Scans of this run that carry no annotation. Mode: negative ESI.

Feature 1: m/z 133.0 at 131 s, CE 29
114.9 3
132.9 100

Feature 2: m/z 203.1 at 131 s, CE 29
115.9 29
142.0 11
159.0 100
160.0 3
172.9 3
185.2 1
185.9 9
203.0 4

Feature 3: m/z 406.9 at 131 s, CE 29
203.0 100

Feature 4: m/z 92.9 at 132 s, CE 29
74.0 1
89.9 1
92.8 100

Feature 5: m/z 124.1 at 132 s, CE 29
59.7 2
61.6 100
79.6 81
90.8 2
91.8 8
92.8 4
97.1 1
103.9 6
104.8 16
105.9 5
123.8 39

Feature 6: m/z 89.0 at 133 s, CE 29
70.9 1
76.0 1
88.8 100

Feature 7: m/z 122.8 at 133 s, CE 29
58.7 9
59.7 5
77.9 8
93.0 1
93.9 4
95.1 1
104.0 3
104.8 3
122.9 100

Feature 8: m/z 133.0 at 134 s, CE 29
88.9 1
114.8 3
132.9 100

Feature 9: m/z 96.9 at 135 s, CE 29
52.7 2
96.8 100

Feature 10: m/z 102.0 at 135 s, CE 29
58.0 1
72.9 1
73.9 1
82.9 1
99.0 1
101.8 100

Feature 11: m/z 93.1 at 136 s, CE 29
72.9 1
92.8 100

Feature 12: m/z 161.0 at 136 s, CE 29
58.8 6
72.8 12
82.9 4
84.9 4
86.9 2
88.8 9
96.8 6
98.8 3
100.8 13
102.7 4
112.9 12
114.8 7
116.7 100
117.9 2
129.9 2
130.9 33
132.2 4
132.9 25
140.9 2
142.8 16
147.0 3
160.9 18

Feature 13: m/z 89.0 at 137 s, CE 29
76.0 1
88.7 100

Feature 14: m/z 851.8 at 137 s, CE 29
329.4 37
435.4 14
513.3 35
555.9 12
601.8 40
689.5 45
728.3 27
776.4 29
788.5 36
790.0 25
793.3 57
806.4 18
807.7 12
808.4 30
809.6 18
815.1 45
820.1 13
821.1 91
832.9 24
833.5 100
834.6 25
839.3 32

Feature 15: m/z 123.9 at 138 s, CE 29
59.9 1
61.7 100
76.2 1
79.6 77
91.7 3
92.8 2
103.7 7
104.8 21
105.8 2
123.8 36

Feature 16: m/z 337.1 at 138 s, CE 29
155.0 1
163.1 7
173.0 100

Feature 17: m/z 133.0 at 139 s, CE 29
114.8 3
132.9 100

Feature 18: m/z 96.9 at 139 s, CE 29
52.7 3
96.7 100

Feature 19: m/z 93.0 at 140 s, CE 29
60.0 1
61.1 1
73.9 1
92.8 100

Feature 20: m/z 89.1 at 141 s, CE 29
87.9 23
88.9 100

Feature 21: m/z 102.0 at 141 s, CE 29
70.9 1
72.8 1
74.9 1
82.9 1
98.9 1
101.8 100

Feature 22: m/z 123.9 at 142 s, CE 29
59.8 4
61.7 100
77.8 1
79.5 67
90.8 3
91.8 4
92.9 3
103.8 7
104.8 23
105.9 1
123.9 44

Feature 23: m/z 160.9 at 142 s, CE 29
58.8 5
72.7 15
82.8 4
84.7 4
86.8 2
88.8 11
96.8 9
98.9 6
100.9 19
112.8 13
114.9 6
116.7 100
117.9 2
128.8 3
129.7 2
130.9 28
132.0 4
132.8 22
142.0 2
142.9 7
147.8 2
160.9 23

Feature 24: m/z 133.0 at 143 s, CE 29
114.8 3
132.9 100

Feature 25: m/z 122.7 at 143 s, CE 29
58.9 2
77.8 12
93.9 1
122.9 100

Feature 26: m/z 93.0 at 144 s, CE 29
63.9 1
92.7 100

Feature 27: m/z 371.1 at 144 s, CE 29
112.8 3
120.8 3
175.0 2
193.0 1
231.0 7
249.0 100
250.0 8
353.0 6

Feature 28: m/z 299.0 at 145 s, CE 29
88.7 32
94.9 1
100.8 19
106.5 3
112.8 49
118.8 66
124.8 4
130.9 23
136.9 1
142.9 64
145.0 1
148.9 11
160.9 49
178.9 100
227.1 1
253.8 4
254.9 3
270.1 1
280.3 2
281.1 1
282.1 5
283.0 2

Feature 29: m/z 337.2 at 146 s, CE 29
163.1 8
172.9 22
191.0 100

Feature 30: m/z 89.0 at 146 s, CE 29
87.8 22
88.7 100

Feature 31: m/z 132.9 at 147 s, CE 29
73.9 1
83.9 1
86.1 1
86.9 1
87.9 1
88.9 1
100.9 1
101.9 1
104.0 1
114.8 3
132.8 100

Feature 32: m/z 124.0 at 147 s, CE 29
59.8 1
60.7 3
61.6 100
79.6 67
90.7 2
92.0 5
92.8 2
104.0 3
104.8 18
105.9 5
108.6 1
123.9 51

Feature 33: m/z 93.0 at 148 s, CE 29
92.0 11
92.8 100

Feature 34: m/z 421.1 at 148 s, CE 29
277.1 100
319.2 2

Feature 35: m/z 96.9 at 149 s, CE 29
52.7 3
96.9 100

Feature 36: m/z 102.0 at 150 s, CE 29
58.0 1
89.0 1
98.9 1
101.8 100

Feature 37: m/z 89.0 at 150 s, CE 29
61.0 1
71.0 1
76.0 1
88.8 100

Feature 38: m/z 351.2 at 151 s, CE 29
100.8 1
112.9 10
155.1 1
175.0 4
230.9 7
249.0 100
250.0 10
267.1 4
291.1 2
333.1 27
334.1 3

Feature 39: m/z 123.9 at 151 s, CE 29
59.7 2
61.8 100
77.9 3
79.7 87
90.9 2
91.9 5
92.9 3
104.0 5
104.9 14
105.9 3
123.9 50

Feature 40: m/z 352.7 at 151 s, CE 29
190.9 100

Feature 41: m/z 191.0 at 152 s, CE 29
175.9 100
177.0 6
190.8 10

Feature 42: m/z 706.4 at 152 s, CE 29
311.5 5
351.3 100
415.4 21
433.4 9
513.2 5
515.3 19
522.1 15
524.6 31
526.8 19
550.9 7
575.1 17
613.1 12
616.5 6
619.2 9
642.8 7
661.2 7
672.7 7
673.5 34
687.2 27
688.4 53
689.3 7
696.9 30

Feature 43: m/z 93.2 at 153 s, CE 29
62.0 70
73.9 100

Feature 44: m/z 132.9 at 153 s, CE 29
101.0 1
114.9 4
132.9 100

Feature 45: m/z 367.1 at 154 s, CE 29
172.9 2
190.9 100
191.9 2
192.9 6

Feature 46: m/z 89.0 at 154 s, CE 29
59.0 1
76.0 1
88.7 100

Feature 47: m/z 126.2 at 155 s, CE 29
125.0 14
126.0 100

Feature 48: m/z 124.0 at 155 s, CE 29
59.7 3
61.6 84
79.2 26
79.8 34
92.9 2
97.0 1
103.7 4
104.9 15
105.8 2
123.9 100

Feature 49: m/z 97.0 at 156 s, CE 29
52.8 3
96.8 100

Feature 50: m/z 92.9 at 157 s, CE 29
92.0 15
92.9 100

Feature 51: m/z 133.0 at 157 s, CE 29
114.8 4
133.0 100

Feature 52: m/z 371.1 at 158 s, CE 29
113.0 2
120.9 2
231.0 3
248.9 100
249.9 6
353.2 4

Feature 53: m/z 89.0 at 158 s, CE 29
75.9 1
88.7 100

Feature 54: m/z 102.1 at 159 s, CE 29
55.0 1
73.9 1
74.9 1
88.9 1
98.9 1
101.8 100

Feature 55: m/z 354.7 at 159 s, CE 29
151.9 7
172.9 5
190.8 25
191.9 10
226.2 4
273.2 4
275.4 5
282.9 3
294.3 4
295.4 4
308.2 4
310.1 7
311.2 100
312.5 3
317.3 4
319.2 11
327.2 11
331.3 17
333.5 5
335.1 4
336.3 11
337.3 4

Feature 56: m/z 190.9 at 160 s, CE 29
147.0 2
175.9 100
177.0 7
191.0 7

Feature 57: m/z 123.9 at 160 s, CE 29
59.8 2
61.7 100
79.6 77
90.9 2
91.7 1
93.1 2
103.8 6
104.9 15
105.9 2
123.8 37

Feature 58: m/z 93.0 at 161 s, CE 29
59.9 1
73.1 1
92.8 100

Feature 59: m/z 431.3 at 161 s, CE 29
142.8 3
158.9 3
160.9 24
161.9 1
178.9 3
221.1 4
244.9 1
263.1 3
269.0 100
270.0 6
323.2 8

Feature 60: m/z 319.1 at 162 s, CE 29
123.0 4
133.9 1
137.9 100
139.0 3
140.0 2
181.8 33
182.9 9
184.0 68
185.0 2
247.0 2
257.1 5
275.1 9
276.2 1
301.0 10
302.0 2

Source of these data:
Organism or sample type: Nicotiana tabacum
Sample: material: leaf; strain: White Burley; method: LC-MS negative ion mode, Thermo LTQ
Dataset: M-CMV infected Nicotiana tabacum
